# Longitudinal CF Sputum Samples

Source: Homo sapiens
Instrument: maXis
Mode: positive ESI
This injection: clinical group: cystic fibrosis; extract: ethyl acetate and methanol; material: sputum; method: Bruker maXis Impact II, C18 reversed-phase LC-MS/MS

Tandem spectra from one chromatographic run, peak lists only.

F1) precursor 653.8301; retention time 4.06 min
|M/Z|abundance|
|:-:|:-:|
|205.0979|1000|
|653.8347|649|
|348.1245|639|
|229.1544|502|
|233.0950|377|
|229.1158|347|
|651.3807|294|
|356.2190|265|
|159.0894|264|
|263.1357|255|
|166.0836|254|
|425.2696|224|
|651.3345|224|
|421.1694|223|
|348.1905|221|
|279.1348|219|
|375.2049|203|
|502.2251|198|
|341.2100|179|
|425.2038|169|
|376.1962|168|
|645.3033|168|
|197.1284|164|
|424.2504|162|
|548.7883|158|
|342.2048|157|
|403.1599|156|
|230.1532|155|

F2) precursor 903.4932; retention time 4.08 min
|M/Z|abundance|
|:-:|:-:|
|602.3242|1000|
|903.4934|981|
|703.3702|656|
|402.2102|570|
|255.1456|451|
|449.2358|418|
|704.3870|354|
|343.1591|350|
|901.4538|323|
|901.5206|299|
|686.3455|259|
|619.2790|243|
|603.3426|219|
|403.2188|217|
|672.3614|205|
|585.3022|204|
|302.1705|189|
|890.4440|184|
|900.4932|183|
|584.3099|178|
|567.2839|174|
|326.1674|173|
|415.2154|167|
|605.2507|166|
|660.3588|156|
|559.2723|148|
|86.0996|143|
|718.3387|143|

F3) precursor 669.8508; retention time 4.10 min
|M/Z|abundance|
|:-:|:-:|
|263.1368|1000|
|329.1462|688|
|120.0805|545|
|214.1181|446|
|667.8453|330|
|229.1530|323|
|667.3399|284|
|276.1209|280|
|397.2076|267|
|323.1730|254|
|166.0891|245|
|669.8466|232|
|539.2443|219|
|313.1560|215|
|330.1486|210|
|507.2895|200|
|264.1425|199|
|227.1026|194|
|442.2290|192|
|258.1050|190|
|587.3131|188|
|513.7677|187|
|374.1706|175|
|656.3972|161|
|539.3216|154|
|328.1909|153|
|441.2910|136|
|266.1497|132|

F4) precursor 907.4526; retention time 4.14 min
|M/Z|abundance|
|:-:|:-:|
|907.4470|1000|
|343.1596|729|
|619.2758|394|
|890.4316|394|
|490.2270|381|
|418.2286|349|
|566.2971|275|
|289.1891|243|
|229.1546|224|
|776.3577|216|
|759.3389|214|
|565.3026|210|
|344.1635|209|
|230.0746|203|
|864.4454|184|
|272.1665|180|
|315.1651|163|
|891.4227|156|
|620.2712|142|
|491.2372|124|
|865.4508|116|
|760.3389|111|
|592.2827|107|
|434.2046|106|
|547.2836|97|
|269.1284|94|
|861.3792|92|
|602.2429|89|

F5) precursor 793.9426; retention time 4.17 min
|M/Z|abundance|
|:-:|:-:|
|793.9461|1000|
|790.4400|471|
|791.4287|257|
|792.3893|205|
|659.3505|124|
|505.2227|119|
|662.3174|102|
|658.3417|100|
|610.3329|85|
|416.2249|81|
|229.1526|76|
|517.3336|76|
|631.2292|75|
|529.3037|70|
|660.3466|69|
|776.3800|68|
|789.4441|67|
|277.1179|66|
|233.1509|65|
|528.2917|60|
|437.2065|60|
|789.8680|59|
|750.3969|58|
|325.1826|57|
|302.1287|56|
|645.2827|56|
|519.2418|55|
|620.8051|54|

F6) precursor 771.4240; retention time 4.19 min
|M/Z|abundance|
|:-:|:-:|
|771.4210|1000|
|500.2697|585|
|429.2358|426|
|316.1474|328|
|375.2288|232|
|769.3911|225|
|229.1553|205|
|768.3993|180|
|230.1136|172|
|700.3589|153|
|582.3023|153|
|501.2745|152|
|544.2557|152|
|712.8909|152|
|104.0520|139|
|413.1609|132|
|557.3088|130|
|565.3055|124|
|556.3295|119|
|496.3125|117|
|521.7874|114|
|541.2232|113|
|768.7339|112|
|281.1432|111|
|387.1773|111|
|767.7766|107|
|493.1980|106|
|120.0832|105|

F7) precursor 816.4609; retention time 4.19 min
|M/Z|abundance|
|:-:|:-:|
|816.4585|1000|
|596.3130|357|
|501.2435|312|
|86.0963|300|
|297.1514|292|
|614.3167|291|
|369.1788|237|
|272.1753|233|
|428.2439|225|
|263.1403|222|
|500.2141|222|
|227.1754|200|
|615.3334|180|
|727.4088|163|
|483.2322|161|
|300.1673|148|
|517.3068|148|
|572.2810|145|
|298.1816|131|
|699.4114|130|
|345.1852|127|
|799.4451|126|
|137.0776|115|
|370.1545|113|
|315.1700|107|
|129.1015|104|
|316.2225|103|
|299.1993|102|

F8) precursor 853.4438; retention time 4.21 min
|M/Z|abundance|
|:-:|:-:|
|853.4431|1000|
|216.0964|182|
|315.1638|104|
|372.1844|62|
|851.8817|62|
|850.8005|60|
|851.4374|57|
|851.4807|56|
|781.4245|53|
|847.4301|49|
|469.1997|48|
|772.0945|45|
|245.1833|44|
|850.4717|42|
|439.2904|42|
|843.6301|42|
|574.2122|41|
|280.1624|41|
|850.9769|39|
|578.9294|39|
|616.2573|39|
|612.2985|38|
|188.1042|38|
|782.0790|37|
|844.1266|36|
|415.2404|36|
|316.1672|36|
|849.4915|36|

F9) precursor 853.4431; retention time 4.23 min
|M/Z|abundance|
|:-:|:-:|
|853.4390|1000|
|851.4579|369|
|216.0967|348|
|850.3986|323|
|315.1656|269|
|849.9615|244|
|547.2898|199|
|487.2095|190|
|849.4706|171|
|849.4324|170|
|849.9129|166|
|851.3945|165|
|616.2742|161|
|612.2923|156|
|850.9003|139|
|288.1727|127|
|808.0200|119|
|398.3233|112|
|544.2399|112|
|837.6044|110|
|212.1548|110|
|617.3411|105|
|840.9755|103|
|851.8624|101|
|333.1407|100|
|187.1380|98|
|506.2658|97|
|101.0713|97|

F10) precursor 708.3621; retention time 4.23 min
|M/Z|abundance|
|:-:|:-:|
|415.2560|1000|
|562.3220|509|
|231.1687|432|
|430.1544|355|
|705.3674|344|
|463.2570|326|
|229.1521|271|
|86.0967|256|
|708.3575|232|
|280.1668|229|
|464.2625|203|
|641.3215|192|
|159.0919|187|
|359.1194|182|
|427.2298|182|
|118.0847|179|
|705.8818|179|
|572.3210|169|
|221.1285|167|
|431.1382|166|
|706.3625|163|
|167.0868|146|
|314.1469|143|
|584.7811|135|
|298.1735|134|
|564.3419|131|
|157.0948|130|
|412.1473|128|

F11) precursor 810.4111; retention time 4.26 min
|M/Z|abundance|
|:-:|:-:|
|810.4086|1000|
|415.2536|502|
|808.4425|285|
|243.1770|277|
|742.3705|276|
|416.2542|269|
|751.3692|236|
|215.1404|231|
|581.3195|224|
|314.1411|210|
|672.3878|186|
|806.9162|175|
|263.1419|173|
|694.8282|166|
|685.8114|158|
|562.3341|155|
|806.4254|149|
|808.3859|142|
|167.0776|141|
|427.2249|140|
|737.8906|139|
|807.4210|137|
|603.3464|135|
|742.8577|130|
|389.1808|129|
|807.9216|129|
|245.1359|124|
|231.1627|123|

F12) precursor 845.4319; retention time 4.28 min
|M/Z|abundance|
|:-:|:-:|
|845.4355|1000|
|843.8776|662|
|843.6254|489|
|415.2521|449|
|843.3766|348|
|777.8877|238|
|843.1296|207|
|562.3232|174|
|843.4552|125|
|347.1705|124|
|416.2524|119|
|842.9327|112|
|276.1288|100|
|120.0791|97|
|730.8479|92|
|587.2717|86|
|615.2780|85|
|721.8442|81|
|786.8875|81|
|842.4326|79|
|616.2768|76|
|705.2857|73|
|167.0805|61|
|572.3181|55|
|298.1775|55|
|634.2432|54|
|519.2184|54|
|521.2529|53|

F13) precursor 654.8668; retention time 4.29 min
|M/Z|abundance|
|:-:|:-:|
|548.7933|1000|
|549.2958|623|
|185.1636|302|
|215.1385|241|
|549.8003|211|
|526.3138|203|
|136.0766|199|
|413.2399|193|
|341.2137|191|
|213.1582|185|
|245.1845|180|
|229.1178|165|
|300.1529|153|
|233.1488|135|
|359.2453|118|
|298.1367|116|
|277.1492|114|
|344.1459|114|
|171.1115|109|
|360.1464|108|
|229.1538|106|
|342.2058|105|
|431.2531|102|
|263.1367|100|
|414.2433|98|
|440.2845|96|
|187.1415|96|
|200.1312|96|

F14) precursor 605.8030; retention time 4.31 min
|M/Z|abundance|
|:-:|:-:|
|120.0817|1000|
|313.1554|794|
|227.1016|621|
|166.0843|564|
|263.1389|473|
|591.3448|396|
|428.2809|372|
|199.1774|337|
|249.1178|324|
|229.1546|300|
|539.2469|291|
|342.2010|288|
|231.1147|263|
|459.2258|254|
|243.1331|194|
|200.1388|189|
|187.1427|185|
|310.2079|185|
|314.1643|185|
|541.2534|184|
|227.1762|179|
|231.0933|176|
|459.2649|176|
|592.3491|158|
|235.1050|155|
|340.1815|154|
|328.2221|152|
|145.0975|151|

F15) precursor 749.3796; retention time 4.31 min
|M/Z|abundance|
|:-:|:-:|
|749.3811|1000|
|746.4230|819|
|229.1557|773|
|745.4213|638|
|486.2494|388|
|747.4193|369|
|348.1555|339|
|120.0789|218|
|249.1277|216|
|638.8232|210|
|458.2578|202|
|263.1382|185|
|661.6887|184|
|688.0249|176|
|243.1390|162|
|279.1638|161|
|539.3019|156|
|173.0880|154|
|229.1200|152|
|616.3465|151|
|674.3208|147|
|619.3469|145|
|316.1754|143|
|456.1843|138|
|603.5984|133|
|296.1558|131|
|464.7292|131|
|614.3211|131|

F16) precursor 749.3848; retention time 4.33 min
|M/Z|abundance|
|:-:|:-:|
|746.4252|1000|
|745.4324|846|
|229.1560|546|
|747.4167|413|
|749.3792|273|
|747.4930|227|
|614.3276|223|
|388.1881|209|
|482.2975|182|
|747.3348|177|
|484.2395|175|
|744.3423|152|
|301.1456|148|
|548.2735|146|
|615.3394|146|
|486.2627|144|
|373.1718|136|
|488.2660|136|
|408.1821|134|
|510.1562|127|
|704.6624|127|
|504.2884|123|
|287.1790|122|
|587.3358|118|
|599.2929|116|
|136.0742|114|
|317.1627|111|
|617.2990|110|

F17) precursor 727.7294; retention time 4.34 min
|M/Z|abundance|
|:-:|:-:|
|187.1420|1000|
|215.1391|638|
|727.7273|393|
|725.3976|153|
|330.1650|147|
|724.3854|144|
|120.0807|136|
|216.1410|136|
|203.1420|122|
|598.3432|112|
|387.1874|98|
|441.2713|95|
|187.1063|89|
|197.1274|83|
|722.0661|81|
|188.1439|78|
|229.1381|77|
|560.2678|73|
|263.1336|73|
|415.1987|72|
|725.8673|71|
|356.2181|69|
|471.2789|69|
|657.3906|64|
|611.3620|62|
|557.3318|62|
|570.3446|61|
|613.3300|60|

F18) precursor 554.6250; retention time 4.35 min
|M/Z|abundance|
|:-:|:-:|
|229.1526|1000|
|120.0824|391|
|202.0809|238|
|230.0765|234|
|279.1724|207|
|259.1058|203|
|276.1378|174|
|343.1591|123|
|522.7971|118|
|277.1163|114|
|165.1002|102|
|230.1550|100|
|517.3091|81|
|281.1135|77|
|389.2222|74|
|237.1312|72|
|157.0644|70|
|537.2603|70|
|213.1613|67|
|280.1726|67|
|518.3123|62|
|215.1378|60|
|203.0881|58|
|233.1608|58|
|129.1008|57|
|183.1101|57|
|103.0528|56|
|166.0876|55|

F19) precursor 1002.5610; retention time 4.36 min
|M/Z|abundance|
|:-:|:-:|
|1002.5596|1000|
|782.4149|465|
|800.4278|269|
|373.1850|217|
|687.3378|203|
|669.3299|163|
|913.5148|153|
|801.4396|150|
|816.4573|142|
|914.5193|126|
|783.4327|123|
|630.3741|117|
|600.3028|95|
|772.4255|84|
|688.3638|79|
|486.2684|78|
|895.5087|77|
|543.2940|76|
|784.4302|67|
|869.3894|66|
|428.2482|65|
|817.4583|63|
|315.1655|61|
|800.5001|60|
|555.2872|59|
|1000.6121|59|
|764.4002|58|
|511.2512|57|

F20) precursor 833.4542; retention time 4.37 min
|M/Z|abundance|
|:-:|:-:|
|831.9280|1000|
|831.4410|639|
|584.8196|138|
|215.1378|104|
|353.1712|92|
|665.3664|88|
|585.3253|81|
|487.2472|79|
|666.3619|75|
|830.4476|75|
|830.3851|71|
|598.3386|67|
|728.3987|65|
|823.4384|65|
|665.8535|61|
|585.8287|61|
|256.1283|59|
|429.2403|59|
|602.7971|57|
|120.0811|56|
|830.9442|56|
|657.2565|51|
|497.7082|50|
|642.3548|50|
|615.3582|50|
|831.5208|50|
|799.9201|49|
|784.4216|48|

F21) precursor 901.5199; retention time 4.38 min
|M/Z|abundance|
|:-:|:-:|
|901.5233|1000|
|415.2181|607|
|528.2998|599|
|641.3848|357|
|529.3050|351|
|770.4349|348|
|657.3451|196|
|500.3098|189|
|771.4261|158|
|623.3752|121|
|397.2063|119|
|302.1305|117|
|356.2135|116|
|510.2968|113|
|642.3858|105|
|387.2215|99|
|613.3834|97|
|314.1637|91|
|243.1332|89|
|416.2216|79|
|427.2535|79|
|215.1397|78|
|487.3191|75|
|485.2587|65|
|752.4043|63|
|639.3299|63|
|501.3156|60|
|641.4612|56|

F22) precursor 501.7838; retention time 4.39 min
|M/Z|abundance|
|:-:|:-:|
|159.1127|1000|
|373.1856|982|
|159.0918|760|
|272.1748|530|
|203.1383|526|
|486.2757|449|
|86.0967|378|
|297.1535|368|
|187.1095|265|
|374.1962|258|
|300.1704|206|
|400.2553|206|
|269.1583|189|
|315.1643|185|
|483.2350|174|
|414.2084|169|
|287.1745|168|
|160.0941|149|
|458.2594|144|
|369.2101|141|
|120.0817|136|
|410.2384|116|
|500.2741|114|
|187.1455|112|
|276.1618|105|
|352.1679|103|
|199.1796|98|
|360.1642|98|

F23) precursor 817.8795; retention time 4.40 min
|M/Z|abundance|
|:-:|:-:|
|817.8877|1000|
|187.1460|983|
|215.1383|640|
|120.0779|519|
|815.4855|316|
|813.6472|240|
|556.2906|225|
|814.7903|215|
|185.0891|212|
|230.1625|208|
|798.4477|203|
|814.1611|201|
|557.2244|195|
|815.3968|195|
|814.4813|186|
|557.3272|180|
|776.4925|178|
|229.1560|176|
|228.1319|175|
|808.0303|175|
|566.3329|174|
|572.2919|170|
|814.3879|170|
|727.0474|169|
|729.3904|169|
|788.8413|164|
|688.3246|161|
|724.9340|155|

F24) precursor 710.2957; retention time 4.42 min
|M/Z|abundance|
|:-:|:-:|
|710.2938|1000|
|597.2045|394|
|300.1586|114|
|598.2130|99|
|120.0812|96|
|201.1249|96|
|411.1305|88|
|270.1231|87|
|301.1502|86|
|229.1160|84|
|175.0729|82|
|173.1299|78|
|86.0935|77|
|157.0944|75|
|187.0849|70|
|215.1379|70|
|288.1331|70|
|572.3383|64|
|691.3199|64|
|262.1213|63|
|228.1336|61|
|201.0868|60|
|277.1581|59|
|302.1670|59|
|324.2206|58|
|155.0810|57|
|700.8505|57|
|579.1977|55|

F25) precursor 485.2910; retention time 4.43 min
|M/Z|abundance|
|:-:|:-:|
|229.1537|1000|
|199.1786|662|
|365.2178|330|
|120.0807|290|
|169.0969|281|
|316.1637|259|
|227.1751|242|
|169.1314|208|
|198.0768|175|
|245.1837|169|
|215.0971|162|
|431.2077|160|
|187.1068|151|
|244.1046|123|
|216.1141|122|
|232.1266|113|
|366.2230|106|
|262.1152|104|
|340.6901|104|
|430.2180|102|
|86.0976|100|
|132.1030|99|
|197.1300|96|
|201.1210|94|
|157.1344|93|
|334.1424|93|
|141.0993|92|
|324.2211|90|

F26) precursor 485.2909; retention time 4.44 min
|M/Z|abundance|
|:-:|:-:|
|229.1560|1000|
|365.2148|794|
|199.1806|691|
|169.0960|687|
|316.1635|624|
|227.1758|541|
|120.0794|370|
|430.2084|369|
|197.1262|303|
|86.0973|287|
|262.1169|250|
|215.1001|233|
|244.1061|220|
|141.0999|205|
|232.1339|181|
|132.0779|174|
|431.1853|166|
|198.1329|160|
|282.1804|147|
|152.0695|140|
|231.1069|139|
|423.3018|139|
|200.1857|138|
|211.1396|138|
|431.2125|137|
|340.6896|136|
|366.2162|136|
|324.2238|135|

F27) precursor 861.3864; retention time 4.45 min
|M/Z|abundance|
|:-:|:-:|
|861.3919|1000|
|859.0662|387|
|765.0479|326|
|428.2654|318|
|859.4118|285|
|700.8386|263|
|244.1283|255|
|689.3366|249|
|601.2719|241|
|859.4702|241|
|264.1454|237|
|213.0817|233|
|858.4475|231|
|229.1483|227|
|814.6862|225|
|177.1002|219|
|710.3713|219|
|751.5571|219|
|843.4150|217|
|699.3530|215|
|521.2366|211|
|232.1331|209|
|500.2644|203|
|659.7808|200|
|832.4190|200|
|854.1027|200|
|247.1303|196|
|490.2719|196|

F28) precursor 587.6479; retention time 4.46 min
|M/Z|abundance|
|:-:|:-:|
|329.1433|1000|
|263.1350|644|
|214.1161|621|
|229.1524|486|
|397.2030|465|
|229.1182|392|
|197.0923|390|
|186.1237|384|
|425.2083|349|
|437.7270|301|
|201.1206|296|
|522.7969|284|
|522.2816|271|
|199.1800|261|
|276.1296|251|
|298.1469|228|
|344.1677|224|
|230.0749|220|
|166.0911|216|
|517.3172|216|
|398.2118|201|
|516.2780|194|
|313.1540|192|
|423.2152|191|
|585.7596|188|
|127.0851|187|
|117.1035|183|
|265.1515|182|

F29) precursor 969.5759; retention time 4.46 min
|M/Z|abundance|
|:-:|:-:|
|969.5774|1000|
|547.2852|929|
|743.4067|430|
|967.4951|384|
|548.2880|267|
|966.4963|260|
|744.4090|204|
|738.4423|132|
|279.1393|99|
|423.2984|98|
|324.2383|95|
|365.2177|94|
|875.9577|94|
|575.2781|89|
|730.3999|82|
|215.1383|80|
|729.3775|76|
|101.0709|75|
|530.2695|74|
|560.2318|67|
|632.3309|66|
|876.4542|66|
|643.2579|62|
|542.3346|59|
|739.4653|58|
|591.3965|55|
|430.2053|54|
|852.4977|54|

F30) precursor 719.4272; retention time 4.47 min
|M/Z|abundance|
|:-:|:-:|
|571.3292|1000|
|359.1732|861|
|472.2568|745|
|246.0906|517|
|717.4096|501|
|719.4261|451|
|717.7341|333|
|600.3467|330|
|572.3246|288|
|458.2556|207|
|471.2940|205|
|440.2858|197|
|360.2028|194|
|544.3347|183|
|554.3002|176|
|543.3303|173|
|229.1539|164|
|473.2893|156|
|358.2169|152|
|473.2656|137|
|455.2349|125|
|359.2141|118|
|243.1362|115|
|444.2588|114|
|245.1313|114|
|526.3074|97|
|570.3637|95|
|341.2156|95|

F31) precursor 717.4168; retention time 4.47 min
|M/Z|abundance|
|:-:|:-:|
|472.2587|1000|
|359.1740|747|
|571.3267|729|
|717.4155|598|
|246.0876|445|
|229.1544|392|
|471.2974|311|
|458.2392|299|
|554.2975|272|
|358.2144|251|
|572.3340|243|
|473.2850|185|
|570.3625|179|
|543.3344|156|
|360.1813|147|
|600.3424|142|
|360.2104|141|
|245.1305|125|
|441.2883|118|
|487.2515|118|
|714.3704|116|
|474.2587|111|
|243.1305|111|
|601.3536|106|
|440.2785|104|
|201.1214|101|
|444.2527|99|
|715.3726|99|

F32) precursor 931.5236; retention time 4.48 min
|M/Z|abundance|
|:-:|:-:|
|931.5331|1000|
|373.1844|889|
|782.4206|758|
|486.2723|410|
|559.3422|350|
|745.4174|325|
|687.3469|290|
|800.4265|277|
|669.3306|266|
|783.4256|249|
|688.3491|214|
|159.0905|208|
|374.1924|182|
|746.4335|174|
|543.2872|172|
|600.3141|166|
|315.1651|163|
|582.3145|156|
|446.2649|145|
|428.2529|142|
|913.5032|139|
|670.3333|137|
|651.3188|132|
|765.4055|129|
|487.2711|126|
|555.2913|117|
|369.2142|116|
|414.2159|111|

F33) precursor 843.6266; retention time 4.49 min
|M/Z|abundance|
|:-:|:-:|
|843.6270|1000|
|841.4113|456|
|841.9222|316|
|840.9649|217|
|486.2635|198|
|677.2772|181|
|840.9089|177|
|136.0708|159|
|530.2153|158|
|504.2831|154|
|839.9508|149|
|837.9274|137|
|701.7828|135|
|725.3510|135|
|558.2858|127|
|122.0818|123|
|229.1123|122|
|742.3849|122|
|292.1231|121|
|841.1089|121|
|314.2114|117|
|797.4100|117|
|559.3430|115|
|731.9175|115|
|120.0889|114|
|348.1472|114|
|235.1503|111|
|658.3315|111|

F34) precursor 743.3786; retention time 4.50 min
|M/Z|abundance|
|:-:|:-:|
|215.1394|1000|
|477.2303|382|
|741.3759|190|
|136.0777|182|
|740.3756|157|
|577.3154|153|
|465.2105|134|
|364.1597|130|
|429.2703|127|
|507.2208|125|
|694.3841|114|
|690.7446|107|
|483.2311|106|
|383.7275|105|
|460.1894|105|
|201.1227|103|
|736.4188|103|
|486.2626|101|
|216.1403|99|
|576.2980|99|
|741.1512|98|
|261.1601|97|
|702.0082|94|
|736.6389|94|
|741.8175|94|
|334.1209|89|
|319.6940|88|
|246.0878|88|

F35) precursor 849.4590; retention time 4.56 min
|M/Z|abundance|
|:-:|:-:|
|849.4575|1000|
|574.2866|342|
|475.2497|243|
|807.9949|237|
|815.4745|178|
|841.4782|173|
|784.3923|150|
|677.3498|144|
|297.1841|132|
|847.4834|132|
|847.4363|129|
|86.0949|121|
|364.1506|119|
|276.1482|118|
|520.2784|115|
|687.3656|105|
|516.2416|103|
|764.4086|102|
|846.4610|102|
|762.7162|94|
|725.4052|90|
|674.3643|90|
|575.2901|89|
|726.9473|87|
|845.7837|87|
|492.9164|87|
|247.0683|86|
|676.7045|84|

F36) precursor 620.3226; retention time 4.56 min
|M/Z|abundance|
|:-:|:-:|
|207.1106|1000|
|235.1069|970|
|564.3132|513|
|334.1743|278|
|302.1479|211|
|229.1133|135|
|289.1534|131|
|208.1181|115|
|214.1163|115|
|563.2385|115|
|418.2548|112|
|329.1483|109|
|227.1718|109|
|564.2479|107|
|288.2039|105|
|565.3347|102|
|230.0702|97|
|236.1054|93|
|414.2295|92|
|251.1041|86|
|449.2183|86|
|228.1387|84|
|501.6082|77|
|617.3912|75|
|321.1706|72|
|350.1833|70|
|336.1339|70|
|316.1459|69|

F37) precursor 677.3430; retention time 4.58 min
|M/Z|abundance|
|:-:|:-:|
|349.1491|1000|
|677.3428|862|
|120.0804|622|
|202.0821|528|
|564.3149|446|
|331.1391|384|
|448.2162|377|
|174.0866|370|
|288.2029|203|
|350.1537|165|
|577.3169|163|
|417.2484|161|
|668.8375|157|
|565.3195|141|
|321.1548|137|
|668.3402|130|
|576.8027|127|
|157.0609|122|
|235.1058|116|
|332.1242|113|
|219.1493|111|
|611.7955|88|
|669.3348|88|
|449.2240|81|
|184.0730|76|
|431.1904|69|
|675.1042|68|
|612.2916|68|

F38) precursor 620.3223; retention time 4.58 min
|M/Z|abundance|
|:-:|:-:|
|207.1125|1000|
|235.1080|656|
|564.3088|370|
|208.1149|317|
|620.3210|274|
|159.0891|182|
|236.1118|177|
|503.7660|176|
|199.1758|164|
|215.1432|163|
|247.1438|157|
|187.1440|156|
|243.1367|152|
|452.2722|143|
|132.0990|139|
|263.1494|138|
|229.1546|135|
|551.2435|132|
|120.0826|130|
|136.0755|129|
|376.1834|129|
|565.3142|126|
|272.1747|118|
|554.7693|118|
|618.2875|114|
|417.2397|109|
|489.2822|103|
|238.0859|99|

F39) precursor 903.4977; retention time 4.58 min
|M/Z|abundance|
|:-:|:-:|
|903.4999|1000|
|477.2739|217|
|588.3321|217|
|441.2767|185|
|213.1649|152|
|478.2681|126|
|589.3325|120|
|637.3655|117|
|893.4447|116|
|489.2655|112|
|739.4372|98|
|898.9720|98|
|633.3760|96|
|242.1479|81|
|862.9339|81|
|817.5197|79|
|900.8800|79|
|877.4521|78|
|897.1344|74|
|756.4183|73|
|897.4964|73|
|770.0194|72|
|229.1265|69|
|740.4442|68|
|781.7531|67|
|901.4854|67|
|688.3763|66|
|733.8307|66|

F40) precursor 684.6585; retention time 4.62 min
|M/Z|abundance|
|:-:|:-:|
|247.1111|1000|
|203.0652|183|
|229.1546|161|
|263.1439|107|
|441.2687|103|
|682.3466|100|
|417.7122|100|
|343.2062|93|
|86.0960|93|
|559.2875|92|
|279.1675|89|
|328.1812|86|
|499.2491|86|
|157.0621|85|
|229.1168|82|
|159.0925|77|
|120.0821|76|
|682.6779|75|
|674.9415|74|
|421.1349|74|
|332.1025|65|
|267.1297|62|
|360.1937|62|
|533.3575|62|
|646.3131|58|
|533.8176|57|
|248.1152|57|
|129.1045|56|

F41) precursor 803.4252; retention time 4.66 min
|M/Z|abundance|
|:-:|:-:|
|263.1386|1000|
|264.1403|233|
|376.2196|187|
|246.0789|156|
|525.2435|138|
|773.3913|126|
|786.4394|126|
|775.3427|119|
|693.3954|118|
|120.0807|116|
|772.4450|113|
|655.8506|112|
|279.1579|111|
|606.3245|111|
|531.3084|108|
|199.0775|105|
|672.8508|102|
|715.3713|101|
|631.3590|100|
|410.2140|98|
|739.4518|98|
|259.0997|97|
|217.0811|96|
|745.0734|96|
|742.7843|95|
|256.1326|94|
|658.3790|92|
|419.2062|91|

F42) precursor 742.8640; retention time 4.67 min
|M/Z|abundance|
|:-:|:-:|
|742.8651|1000|
|246.0885|296|
|333.1238|192|
|417.2453|161|
|580.2543|154|
|564.3129|149|
|462.1753|131|
|677.8213|92|
|733.8573|90|
|565.3170|88|
|201.0706|87|
|288.2008|87|
|579.2615|82|
|104.0520|80|
|480.1877|80|
|611.8041|79|
|229.0657|75|
|448.2145|71|
|315.1132|70|
|735.3517|69|
|120.0807|67|
|734.8548|63|
|677.3155|61|
|451.2338|59|
|679.8511|58|
|611.3129|54|
|316.1094|53|
|334.1227|52|

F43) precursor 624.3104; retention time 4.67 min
|M/Z|abundance|
|:-:|:-:|
|247.1110|1000|
|185.1647|219|
|248.1157|189|
|213.1607|89|
|622.0300|87|
|624.3135|77|
|120.0804|74|
|249.1122|73|
|529.1987|66|
|414.1749|62|
|398.2144|50|
|187.1415|42|
|487.2544|41|
|392.1489|36|
|501.2509|36|
|201.1226|34|
|328.1927|34|
|229.1200|33|
|214.1606|33|
|228.1366|33|
|261.1812|32|
|445.2106|30|
|604.2996|29|
|285.1383|29|
|395.1603|28|
|284.1328|27|
|247.2403|26|
|527.2505|24|

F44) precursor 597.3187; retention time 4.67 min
|M/Z|abundance|
|:-:|:-:|
|243.1344|1000|
|215.1378|269|
|245.1873|249|
|263.1353|203|
|229.1544|197|
|86.0955|183|
|132.1008|165|
|293.1155|156|
|201.1247|145|
|561.2803|142|
|560.2787|141|
|415.2246|141|
|245.1388|139|
|484.2561|139|
|200.1415|128|
|511.5164|128|
|129.0990|127|
|528.3163|127|
|283.0639|120|
|265.1145|117|
|593.9767|117|
|521.2652|105|
|302.0229|105|
|445.7158|105|
|199.1816|101|
|390.2455|98|
|594.7728|97|
|277.1368|96|

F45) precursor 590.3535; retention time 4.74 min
|M/Z|abundance|
|:-:|:-:|
|342.2032|1000|
|229.1170|934|
|442.2605|767|
|441.2695|499|
|212.1027|385|
|228.1323|308|
|509.2686|302|
|440.2848|286|
|201.1225|247|
|341.2229|190|
|231.1710|164|
|298.1769|162|
|200.1351|144|
|215.1372|143|
|325.1822|143|
|354.2287|135|
|280.1634|125|
|379.2283|114|
|343.1913|112|
|555.3410|112|
|185.1643|111|
|267.1393|111|
|425.2407|104|
|339.1922|102|
|587.3198|101|
|213.1610|91|
|184.1062|91|
|590.3509|90|

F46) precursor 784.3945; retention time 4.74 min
|M/Z|abundance|
|:-:|:-:|
|784.3904|1000|
|624.8221|613|
|187.0710|493|
|739.8549|468|
|235.1063|397|
|782.4993|316|
|646.8199|262|
|625.3115|250|
|201.0860|249|
|334.1883|229|
|701.3683|227|
|253.1084|217|
|698.3604|215|
|743.3795|215|
|668.8615|204|
|223.1041|198|
|589.2961|198|
|676.3184|193|
|775.8871|193|
|215.1381|188|
|247.1437|178|
|738.3608|176|
|782.3655|176|
|120.0803|173|
|276.1135|171|
|617.3244|168|
|725.8561|166|
|711.3782|165|

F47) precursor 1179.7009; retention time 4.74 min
|M/Z|abundance|
|:-:|:-:|
|1179.7010|1000|
|739.4273|544|
|740.4260|199|
|738.4365|164|
|720.4194|116|
|441.2683|110|
|442.2350|74|
|901.3617|63|
|342.2112|60|
|970.1875|60|
|741.4793|59|
|741.4207|57|
|1175.2338|55|
|934.8694|51|
|1176.6611|51|
|287.1745|51|
|1175.1191|50|
|459.2115|48|
|230.0806|47|
|622.3918|46|
|824.4047|46|
|509.3245|46|
|1175.3477|46|
|411.3449|44|
|541.3015|43|
|302.1436|43|
|863.2613|42|
|1061.2513|42|

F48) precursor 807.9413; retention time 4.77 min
|M/Z|abundance|
|:-:|:-:|
|229.1531|1000|
|807.9406|266|
|230.1572|137|
|805.4332|110|
|313.0920|74|
|693.9077|74|
|698.3752|73|
|440.7366|72|
|685.5840|72|
|626.6721|71|
|743.4113|70|
|429.2220|69|
|129.1004|68|
|414.2141|68|
|564.8035|67|
|606.8248|66|
|799.6752|66|
|615.8671|65|
|803.5878|65|
|805.1084|64|
|628.8264|63|
|715.6357|62|
|762.4150|62|
|720.0263|62|
|714.2689|60|
|743.7938|60|
|800.9522|59|
|347.1809|58|

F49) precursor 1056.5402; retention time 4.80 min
|M/Z|abundance|
|:-:|:-:|
|1054.5868|1000|
|1056.5540|463|
|760.4149|159|
|714.3650|144|
|610.2098|137|
|924.4776|125|
|923.4854|110|
|1047.5195|106|
|685.3904|105|
|449.2145|104|
|813.3948|95|
|772.0153|94|
|1006.2527|93|
|596.1260|91|
|987.5933|91|
|453.2289|90|
|793.8858|89|
|828.5102|88|
|919.7700|82|
|365.2156|82|
|1023.3503|81|
|912.8337|77|
|951.7239|77|
|520.2960|76|
|812.4108|76|
|925.5204|76|
|1040.5339|76|
|1025.2411|74|

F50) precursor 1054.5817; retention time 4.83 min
|M/Z|abundance|
|:-:|:-:|
|1054.5817|1000|
|760.4252|566|
|518.2985|511|
|923.4855|481|
|631.3779|337|
|761.4224|247|
|924.4897|238|
|490.3048|186|
|519.2967|176|
|419.2265|170|
|348.1904|124|
|532.3104|122|
|295.1621|118|
|824.4282|112|
|925.5112|99|
|632.3846|98|
|662.3422|92|
|895.4835|90|
|778.4209|87|
|647.3285|83|
|661.3488|82|
|732.4253|72|
|491.3155|71|
|447.2553|70|
|537.2911|62|
|1037.5863|59|
|648.3447|56|
|597.3510|55|

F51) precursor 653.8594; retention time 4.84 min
|M/Z|abundance|
|:-:|:-:|
|359.1697|1000|
|442.2645|883|
|571.3339|732|
|472.2581|715|
|243.1323|542|
|360.1769|389|
|325.1855|387|
|509.2704|379|
|246.0904|358|
|212.1004|327|
|623.3724|261|
|572.3301|251|
|86.0974|248|
|231.1666|243|
|341.2183|242|
|440.2856|234|
|622.3544|233|
|228.1368|229|
|458.2444|228|
|280.1727|200|
|555.3424|200|
|554.3051|192|
|372.1743|190|
|120.0804|180|
|229.1513|172|
|326.1801|163|
|197.1295|154|
|594.3571|150|
